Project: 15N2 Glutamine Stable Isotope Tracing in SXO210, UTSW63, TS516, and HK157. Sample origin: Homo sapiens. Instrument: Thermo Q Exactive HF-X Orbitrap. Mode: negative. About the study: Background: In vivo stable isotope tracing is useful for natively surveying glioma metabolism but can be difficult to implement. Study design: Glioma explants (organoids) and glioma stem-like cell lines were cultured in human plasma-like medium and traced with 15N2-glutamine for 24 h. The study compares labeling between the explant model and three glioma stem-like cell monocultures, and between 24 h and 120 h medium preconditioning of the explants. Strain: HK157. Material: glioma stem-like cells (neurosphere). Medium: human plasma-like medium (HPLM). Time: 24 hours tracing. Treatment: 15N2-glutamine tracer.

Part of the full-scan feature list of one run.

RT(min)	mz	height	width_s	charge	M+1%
6.51	400.000	7.4e4	8	-	-
6.51	224.852	7.2e4	26	-	-
6.51	278.062	6.9e4	7	-	-
6.51	338.070	5.5e4	7	-	-
6.51	267.075	5.2e4	6	-	-
6.51	482.003	4.7e4	7	-	-
6.51	384.026	4.7e4	7	-	-
6.51	333.971	4.4e4	8	-	-
6.51	302.023	4.2e4	7	-	-
6.51	318.054	4.1e4	6	-	-
6.51	253.116	4.1e4	6	-	-
6.51	174.011	4.1e4	7	-	-
6.51	360.065	3.6e4	6	-	-
6.53	151.061	7.4e5	7	1	6
6.53	111.020	4.8e5	7	-	-
6.53	155.009	4.0e5	7	1	5
6.53	199.033	3.6e5	9	-	-
6.53	172.014	1.4e5	8	-	-
6.53	272.045	1.1e5	8	-	-
6.53	236.051	7.6e4	6	-	-
6.53	415.974	7.2e4	6	-	-
6.53	215.007	6.5e4	8	-	-
6.53	217.082	5.8e4	7	-	-
6.53	497.977	4.1e4	7	-	-
6.53	115.053	4.0e4	6	-	-
6.53	354.048	3.7e4	7	-	-
6.55	196.072	3.2e5	8	1	10
6.55	182.043	1.1e5	8	-	-
6.55	114.059	8.3e4	5	-	-
6.57	265.080	5.7e4	7	-	-
6.58	210.038	1.7e5	9	-	-
6.58	187.009	1.4e5	8	1	23
6.58	128.959	1.0e5	6	-	-
6.58	248.939	4.6e4	7	-	-
6.58	166.993	4.4e4	22	-	-
6.58	144.973	3.8e4	9	-	-
6.58	226.012	3.6e4	9	-	-
6.60	142.975	4.7e5	10	-	-
6.60	112.985	3.7e5	8	-	-
6.60	105.019	2.8e5	8	-	-
6.60	140.986	2.5e5	24	-	-
6.60	91.004	2.1e5	6	-	-
6.60	202.987	1.9e5	9	-	-
6.60	213.013	1.5e5	7	-	-
6.60	150.017	8.5e4	9	-	-
6.60	256.086	5.5e4	7	-	-
6.62	203.023	6.6e4	6	-	-
6.62	84.991	4.4e4	10	-	-
6.62	209.004	4.2e4	23	-	-
6.62	264.913	3.6e4	8	-	-
6.64	305.078	1.0e5	8	-	-
6.64	128.037	8.7e4	12	-	-
6.64	388.116	7.1e4	8	-	-
6.64	321.052	4.1e4	7	-	-
6.66	311.024	8.0e4	8	-	-
6.66	237.097	6.3e4	9	-	-
6.66	237.082	3.9e4	10	-	-
6.68	322.068	7.1e5	8	1	7
6.68	338.043	2.1e5	8	-	-
6.68	238.091	9.3e4	6	-	-
6.68	381.010	8.0e4	20	-	-
6.68	519.153	7.8e4	8	-	-
6.68	79.957	7.7e4	10	-	-
6.68	478.987	5.8e4	13	-	-
6.68	523.035	5.5e4	10	-	-
6.68	417.154	5.1e4	7	-	-
6.68	156.998	4.7e4	19	-	-
6.68	273.031	4.5e4	8	-	-
6.68	579.175	4.1e4	7	-	-
6.70	497.172	5.8e5	7	1	18
6.70	335.068	4.7e5	10	1	12
6.70	275.047	4.2e5	9	1	12
6.70	295.050	3.5e5	8	-	-
6.70	513.145	2.9e5	6	1	17
6.70	341.076	2.5e5	9	1	14
6.70	401.097	1.7e5	9	-	-
6.70	357.050	1.5e5	9	-	-
6.70	257.057	1.1e5	10	-	-
6.70	423.079	1.1e5	10	-	-
6.70	297.047	1.1e5	9	-	-
6.70	397.042	9.3e4	9	-	-
6.70	521.056	9.0e4	12	-	-
6.70	238.088	7.5e4	9	-	-
6.70	396.984	7.4e4	14	-	-
6.70	463.014	6.8e4	8	-	-
6.70	475.190	6.4e4	7	-	-
6.70	539.009	5.6e4	9	-	-
6.70	455.027	4.4e4	8	-	-
6.70	617.131	4.3e4	6	-	-
6.70	601.157	4.3e4	7	-	-
6.70	413.016	4.2e4	9	-	-
6.70	603.059	4.0e4	9	-	-
6.72	146.966	6.4e5	7	-	-
6.72	439.053	1.3e5	9	-	-
6.72	417.071	1.2e5	9	-	-
6.72	141.020	8.5e4	32	-	-
6.72	203.023	8.4e4	6	-	-
6.72	395.080	6.0e4	8	-	-
6.72	185.118	4.5e4	63	-	-
6.72	483.100	4.2e4	7	-	-
